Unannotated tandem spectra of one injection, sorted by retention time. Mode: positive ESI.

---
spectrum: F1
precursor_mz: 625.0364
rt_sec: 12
masses: [477.9901, 540.0066, 558.0178, 622.0303, 623.0330]
heights: [4, 11, 4, 100, 18]

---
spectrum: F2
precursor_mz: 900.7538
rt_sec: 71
masses: [441.1444, 442.1498, 463.1263, 464.1289, 465.1238, 679.1409, 697.1484, 715.1665]
heights: [43, 8, 100, 13, 3, 3, 9, 4]

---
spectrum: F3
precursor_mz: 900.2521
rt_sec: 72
masses: [343.0846, 441.1450, 442.1485, 463.1260, 464.1304, 465.1281, 679.1475, 697.1484, 698.1578, 799.1757]
heights: [6, 39, 8, 100, 16, 3, 4, 10, 3, 3]

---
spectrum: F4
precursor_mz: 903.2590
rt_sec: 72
masses: [441.1450, 442.1460, 463.1267, 464.1277, 465.1253, 697.1506]
heights: [24, 8, 100, 20, 7, 6]

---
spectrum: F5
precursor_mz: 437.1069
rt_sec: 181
masses: [108.0449, 124.0886, 156.0118, 186.0341, 198.0558, 204.0458, 213.1158, 279.0904, 280.0952, 317.0370, 335.0509, 353.0612, 371.0704, 373.0648]
heights: [11, 15, 16, 10, 7, 36, 10, 41, 14, 9, 29, 38, 100, 7]

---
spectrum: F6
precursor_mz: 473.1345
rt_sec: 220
masses: [108.0456, 153.0434, 156.0136, 156.0776, 218.0217, 245.1040, 254.1036, 270.0996, 286.0916, 311.0818, 312.0864, 318.0655, 353.0931, 473.1312]
heights: [53, 10, 24, 100, 12, 8, 8, 7, 27, 26, 9, 27, 44, 61]

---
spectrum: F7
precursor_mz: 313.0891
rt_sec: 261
masses: [92.0509, 108.0453, 127.0519, 141.0539, 154.0620, 155.0696, 156.0123, 156.0781, 157.0804, 173.0598, 218.0224, 230.0816, 245.1032, 311.0810]
heights: [10, 28, 3, 4, 11, 8, 38, 100, 9, 11, 8, 6, 9, 17]

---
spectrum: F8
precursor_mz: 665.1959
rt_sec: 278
masses: [124.0888, 156.0125, 157.0170, 201.0799, 230.0927, 231.0997, 232.1079, 264.0318, 279.0915, 280.0945, 305.1403, 369.1012, 387.1133, 388.1173]
heights: [5, 64, 6, 7, 6, 8, 17, 9, 40, 5, 12, 8, 100, 24]

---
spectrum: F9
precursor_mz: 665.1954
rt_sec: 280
masses: [108.0448, 124.0881, 156.0133, 200.0704, 201.0794, 230.0910, 232.1057, 264.0343, 279.0911, 280.0954, 305.1410, 369.1025, 387.1125, 388.1158]
heights: [13, 9, 66, 6, 6, 8, 19, 9, 40, 9, 11, 11, 100, 19]

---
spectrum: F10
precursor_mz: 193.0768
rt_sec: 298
masses: [95.0619, 96.0689, 97.0740, 107.0535, 123.0806, 135.0457, 156.0713, 171.0804, 172.0903, 183.0789, 184.0928]
heights: [81, 100, 13, 15, 90, 29, 12, 13, 11, 19, 14]

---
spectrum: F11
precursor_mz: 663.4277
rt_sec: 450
masses: [661.4514, 663.4296]
heights: [16, 100]

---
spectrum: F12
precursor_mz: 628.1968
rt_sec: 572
masses: [167.0567, 223.0646, 224.0657, 225.0447, 281.0510, 285.0098, 299.0626, 300.0624, 355.0701, 356.0704, 357.0685, 359.0301, 371.1039, 429.0950]
heights: [10, 49, 10, 30, 11, 36, 56, 13, 100, 32, 26, 32, 23, 15]

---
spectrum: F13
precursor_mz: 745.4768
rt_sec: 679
masses: [148.9980, 301.2113, 325.2111, 443.2530, 465.2365, 467.2508, 489.2386, 599.5018, 600.5055, 621.4877, 622.4930, 623.4959, 743.5982, 745.4760]
heights: [27, 7, 5, 5, 6, 13, 10, 8, 5, 11, 6, 4, 7, 100]

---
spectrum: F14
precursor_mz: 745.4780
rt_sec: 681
masses: [148.9977, 170.9789, 301.2103, 465.2354, 467.2531, 468.2578, 489.2333, 599.5080, 600.5074, 621.4815, 622.4888, 623.5052, 743.5926, 745.4777]
heights: [25, 4, 7, 6, 9, 4, 6, 12, 5, 21, 6, 6, 5, 100]

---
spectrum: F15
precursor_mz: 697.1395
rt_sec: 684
masses: [161.1311, 183.0473, 239.2394, 263.2384, 313.2757, 337.2761, 575.5040, 576.5090, 697.1386]
heights: [5, 5, 6, 8, 8, 7, 100, 16, 88]

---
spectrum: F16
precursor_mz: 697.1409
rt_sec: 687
masses: [95.0874, 109.1035, 127.0181, 183.0434, 239.2347, 263.2332, 311.2983, 313.2726, 575.5034, 576.5069, 599.4999, 697.1385]
heights: [5, 5, 4, 9, 5, 7, 8, 11, 100, 14, 5, 92]

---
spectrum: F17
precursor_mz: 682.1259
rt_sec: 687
masses: [682.1318, 682.4633]
heights: [83, 100]

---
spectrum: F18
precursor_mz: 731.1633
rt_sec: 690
masses: [729.5901, 731.1616]
heights: [10, 100]

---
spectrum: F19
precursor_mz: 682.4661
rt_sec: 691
masses: [666.6501, 682.4623]
heights: [5, 100]

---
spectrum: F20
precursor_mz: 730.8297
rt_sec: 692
masses: [389.2498, 601.5200, 602.5315, 686.4388, 687.4402, 730.8287]
heights: [6, 8, 6, 5, 5, 100]

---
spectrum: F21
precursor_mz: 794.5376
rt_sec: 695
masses: [792.2749, 794.5365]
heights: [5, 100]

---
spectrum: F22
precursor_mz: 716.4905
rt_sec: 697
masses: [183.0437, 239.2395, 575.5040, 576.5094, 713.6130, 716.4869]
heights: [4, 4, 35, 14, 4, 100]

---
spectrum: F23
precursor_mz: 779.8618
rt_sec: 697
masses: [184.0756, 613.4805, 640.4997, 777.2492, 777.5204, 779.8607]
heights: [5, 4, 5, 4, 5, 100]

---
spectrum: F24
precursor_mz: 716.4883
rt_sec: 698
masses: [263.2339, 575.5027, 576.5100, 716.4875]
heights: [4, 34, 13, 100]

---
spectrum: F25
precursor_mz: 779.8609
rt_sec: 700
masses: [184.0722, 777.2584, 777.4998, 779.8587]
heights: [7, 7, 5, 100]

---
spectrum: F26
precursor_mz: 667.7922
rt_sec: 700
masses: [311.2990, 665.5394, 667.7893]
heights: [25, 6, 100]

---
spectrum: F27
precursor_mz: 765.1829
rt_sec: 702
masses: [101.0758, 576.5059, 765.1846]
heights: [6, 4, 100]

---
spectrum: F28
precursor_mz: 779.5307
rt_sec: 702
masses: [184.0735, 777.2675, 779.5243]
heights: [7, 9, 100]

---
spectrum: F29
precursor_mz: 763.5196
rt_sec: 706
masses: [98.0720, 101.0718, 102.0734, 575.5037]
heights: [4, 100, 4, 7]

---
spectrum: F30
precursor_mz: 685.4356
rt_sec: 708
masses: [685.4363]
heights: [100]

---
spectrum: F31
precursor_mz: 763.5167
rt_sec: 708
masses: [98.0720, 101.0723, 102.0729]
heights: [3, 100, 5]

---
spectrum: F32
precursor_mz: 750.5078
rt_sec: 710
masses: [87.0554, 148.9984, 467.2571, 551.3260, 599.5027, 601.5206, 607.3958, 621.4818, 623.5022, 624.5055, 746.4723, 747.4846, 748.4913, 750.5079]
heights: [5, 23, 7, 5, 6, 5, 4, 11, 12, 6, 3, 21, 9, 100]

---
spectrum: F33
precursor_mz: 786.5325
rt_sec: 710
masses: [124.0873, 125.0833, 184.0741, 187.0386, 607.3827, 663.4530, 765.1887, 784.1967, 784.5265, 784.8630]
heights: [100, 37, 5, 5, 5, 6, 6, 33, 44, 31]

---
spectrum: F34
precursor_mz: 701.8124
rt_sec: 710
masses: [95.0861, 183.0425, 337.2818, 575.5043, 576.5095, 701.8101]
heights: [5, 9, 5, 88, 37, 100]

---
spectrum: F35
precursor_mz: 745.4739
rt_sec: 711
masses: [148.9990, 170.9801, 301.2106, 325.2087, 443.2566, 465.2369, 467.2569, 468.2661, 489.2367, 599.5006, 601.5142, 621.4848, 623.5021, 745.4779]
heights: [13, 6, 9, 6, 4, 7, 11, 4, 8, 4, 4, 7, 3, 100]

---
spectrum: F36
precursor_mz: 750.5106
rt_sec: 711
masses: [148.9991, 467.2536, 601.5206, 602.5268, 621.4861, 622.4852, 623.5010, 624.5048, 747.4914, 747.6097, 747.7379, 748.4942, 750.5106]
heights: [22, 4, 4, 3, 14, 6, 10, 4, 26, 3, 4, 10, 100]

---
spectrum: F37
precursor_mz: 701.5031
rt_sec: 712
masses: [95.0856, 183.0439, 239.2348, 264.2449, 313.2759, 575.5034, 576.5090, 577.5073, 699.5540]
heights: [6, 12, 5, 5, 8, 100, 41, 8, 5]

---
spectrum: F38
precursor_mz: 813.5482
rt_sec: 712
masses: [745.4773, 746.4780, 747.4916, 810.6046, 811.5942, 813.5512]
heights: [50, 27, 6, 6, 12, 100]

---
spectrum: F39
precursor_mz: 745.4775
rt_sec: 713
masses: [148.9990, 170.9798, 301.2104, 325.2131, 443.2570, 465.2370, 467.2524, 489.2326, 490.2383, 599.5032, 621.4851, 622.4854, 623.5073, 745.4772]
heights: [9, 4, 7, 4, 3, 4, 9, 7, 3, 4, 6, 3, 3, 100]

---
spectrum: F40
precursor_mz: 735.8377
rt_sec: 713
masses: [732.9812, 733.2329, 733.4899, 735.8327]
heights: [8, 9, 5, 100]

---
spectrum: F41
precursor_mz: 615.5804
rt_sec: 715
masses: [615.4650, 615.5802]
heights: [1, 100]

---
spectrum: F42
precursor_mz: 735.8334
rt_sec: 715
masses: [448.2957, 733.2289, 733.4847, 733.7432, 735.8329]
heights: [3, 4, 4, 3, 100]

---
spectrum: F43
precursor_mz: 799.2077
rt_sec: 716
masses: [665.4505, 745.4713, 797.6297, 799.2056]
heights: [3, 7, 4, 100]

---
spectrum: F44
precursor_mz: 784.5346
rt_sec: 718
masses: [124.0875, 184.0762, 615.4952, 735.8309, 781.0190, 781.2595, 784.5314]
heights: [12, 10, 11, 5, 4, 4, 100]

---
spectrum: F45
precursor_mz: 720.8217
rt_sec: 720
masses: [148.9984, 167.0112, 239.2359, 263.2378, 443.2580, 461.2620, 467.2554, 575.5075, 576.5076, 597.4877, 598.4898, 599.5028, 685.4449, 720.8224]
heights: [100, 5, 5, 6, 6, 4, 14, 47, 20, 69, 20, 5, 6, 33]

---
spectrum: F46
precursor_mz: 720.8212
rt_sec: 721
masses: [148.9986, 150.0009, 167.0088, 239.2359, 263.2388, 443.2560, 467.2542, 575.5023, 576.5054, 597.4858, 598.4869, 599.4964, 615.4907, 720.8262]
heights: [100, 4, 4, 4, 4, 7, 11, 51, 16, 84, 17, 5, 4, 42]

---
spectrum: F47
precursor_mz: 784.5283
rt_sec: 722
masses: [124.0879, 184.0741, 559.5169, 780.7673, 781.5214, 784.5305]
heights: [5, 3, 8, 4, 3, 100]

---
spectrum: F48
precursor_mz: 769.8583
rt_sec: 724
masses: [325.2165, 769.8565]
heights: [9, 100]

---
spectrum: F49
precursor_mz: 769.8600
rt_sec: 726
masses: [170.9696, 325.2220, 389.2531, 447.2947, 489.2367, 769.8558]
heights: [3, 4, 3, 3, 6, 100]

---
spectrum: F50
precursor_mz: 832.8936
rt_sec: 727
masses: [173.9907, 215.9988, 745.4767, 832.8962]
heights: [11, 13, 7, 100]

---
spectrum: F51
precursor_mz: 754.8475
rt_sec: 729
masses: [225.0444, 337.1682, 751.5135, 754.8456]
heights: [7, 17, 12, 100]

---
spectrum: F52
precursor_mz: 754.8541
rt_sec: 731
masses: [337.1663, 754.8488]
heights: [14, 100]

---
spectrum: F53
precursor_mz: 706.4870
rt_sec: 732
masses: [577.5209, 703.4523, 703.9801, 706.4830]
heights: [6, 6, 9, 100]

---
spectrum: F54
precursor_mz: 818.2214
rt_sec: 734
masses: [187.0349, 746.4819, 747.4898, 748.4967, 818.2177]
heights: [7, 13, 7, 6, 100]

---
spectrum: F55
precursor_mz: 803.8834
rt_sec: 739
masses: [745.4746, 746.4828, 803.8791]
heights: [14, 4, 100]

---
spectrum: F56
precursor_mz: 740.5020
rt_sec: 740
masses: [170.9845, 333.2078, 447.2959, 505.3336, 736.7411, 736.9926, 737.7344, 740.5055]
heights: [4, 4, 5, 5, 6, 7, 4, 100]

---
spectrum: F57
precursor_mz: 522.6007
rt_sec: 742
masses: [115.9677, 173.9885, 270.2780, 283.2645, 522.5967]
heights: [5, 5, 10, 15, 100]

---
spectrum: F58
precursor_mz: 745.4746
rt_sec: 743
masses: [148.9980, 170.9795, 301.2119, 302.2148, 325.2157, 443.2549, 465.2314, 467.2514, 468.2592, 489.2359, 600.5031, 621.4815, 623.4997, 745.4761]
heights: [10, 4, 5, 3, 6, 4, 4, 12, 3, 9, 2, 4, 2, 100]

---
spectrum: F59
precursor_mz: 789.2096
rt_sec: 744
masses: [124.0883, 187.0360, 563.3761, 785.6216, 787.6109, 789.2043]
heights: [7, 6, 5, 6, 4, 100]

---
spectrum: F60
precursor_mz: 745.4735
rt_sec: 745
masses: [148.9986, 170.9804, 301.2112, 325.2140, 443.2522, 465.2362, 467.2535, 468.2622, 489.2361, 490.2288, 601.5124, 621.4862, 741.8534, 745.4775]
heights: [15, 12, 5, 7, 5, 6, 13, 4, 10, 4, 5, 4, 4, 100]

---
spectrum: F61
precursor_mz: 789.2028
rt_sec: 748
masses: [124.0875, 789.2028]
heights: [4, 100]

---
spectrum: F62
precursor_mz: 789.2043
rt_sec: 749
masses: [124.0923, 187.0363, 787.6071, 789.2007]
heights: [5, 6, 3, 100]

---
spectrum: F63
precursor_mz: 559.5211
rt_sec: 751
masses: [559.5173]
heights: [100]

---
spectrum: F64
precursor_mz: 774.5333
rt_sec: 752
masses: [771.4971, 772.4993, 774.5265]
heights: [13, 8, 100]

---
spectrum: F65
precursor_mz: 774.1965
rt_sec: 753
masses: [447.2987, 679.4644, 771.4814, 772.4925, 774.1930]
heights: [5, 5, 9, 7, 100]

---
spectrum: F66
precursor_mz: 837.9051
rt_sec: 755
masses: [769.4752, 835.6895, 837.9018]
heights: [5, 6, 100]

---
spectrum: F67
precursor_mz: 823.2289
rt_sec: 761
masses: [822.5837, 822.8939, 823.2291, 823.5631]
heights: [5, 86, 100, 77]

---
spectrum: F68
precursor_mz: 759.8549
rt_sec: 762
masses: [337.1698, 759.8542]
heights: [9, 100]

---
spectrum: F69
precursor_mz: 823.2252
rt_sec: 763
masses: [819.6106, 821.0541, 821.2941, 823.2280]
heights: [5, 4, 4, 100]

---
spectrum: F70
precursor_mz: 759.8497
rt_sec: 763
masses: [101.0722, 337.1662, 575.5075, 759.8530]
heights: [9, 13, 6, 100]

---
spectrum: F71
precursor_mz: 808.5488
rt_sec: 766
masses: [173.9896, 216.0024, 643.5272, 671.5967, 745.4753, 746.4886, 808.5493]
heights: [4, 5, 6, 5, 18, 5, 100]

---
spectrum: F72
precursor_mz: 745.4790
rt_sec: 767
masses: [148.9992, 170.9794, 301.2099, 443.2574, 465.2397, 467.2462, 489.2292, 599.5003, 601.5215, 621.4891, 623.4991, 745.4745]
heights: [9, 9, 5, 5, 4, 3, 10, 4, 4, 8, 3, 100]

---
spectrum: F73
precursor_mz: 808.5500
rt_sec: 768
masses: [643.5280, 745.4757, 808.5483]
heights: [10, 8, 100]

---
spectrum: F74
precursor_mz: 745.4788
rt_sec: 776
masses: [148.9965, 170.9792, 301.2141, 325.2146, 465.2373, 467.2536, 468.2550, 489.2404, 490.2410, 621.4854, 743.4937, 743.5861, 743.7464, 745.4774]
heights: [8, 5, 11, 7, 4, 10, 5, 9, 4, 7, 4, 6, 5, 100]

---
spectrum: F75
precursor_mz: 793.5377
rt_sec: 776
masses: [793.5439, 793.8776]
heights: [73, 100]

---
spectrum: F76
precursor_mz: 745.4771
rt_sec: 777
masses: [148.9980, 170.9791, 301.2147, 325.2173, 326.2137, 443.2574, 465.2344, 467.2529, 489.2323, 601.5292, 621.4779, 743.5973, 743.7361, 745.4794]
heights: [9, 7, 8, 9, 3, 4, 4, 6, 9, 4, 5, 3, 6, 100]

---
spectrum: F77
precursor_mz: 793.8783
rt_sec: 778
masses: [793.4418, 793.5428, 793.6874, 793.8771, 794.2097]
heights: [4, 79, 4, 100, 64]

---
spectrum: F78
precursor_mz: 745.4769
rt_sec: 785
masses: [148.9973, 170.9806, 301.2108, 325.2094, 326.2165, 443.2518, 467.2514, 468.2553, 489.2413, 599.4983, 621.4946, 743.4940, 743.7364, 745.4774]
heights: [11, 6, 9, 5, 4, 4, 9, 4, 9, 5, 5, 5, 5, 100]

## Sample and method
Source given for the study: food metagenome
Instrument: maXis
Material: black olives cream
Food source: plant
Extract: ethanol-water (19:1)
Method: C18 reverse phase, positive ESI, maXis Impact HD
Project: GFOP - Food - Italy - Italy plate2
Tags: food, Italy
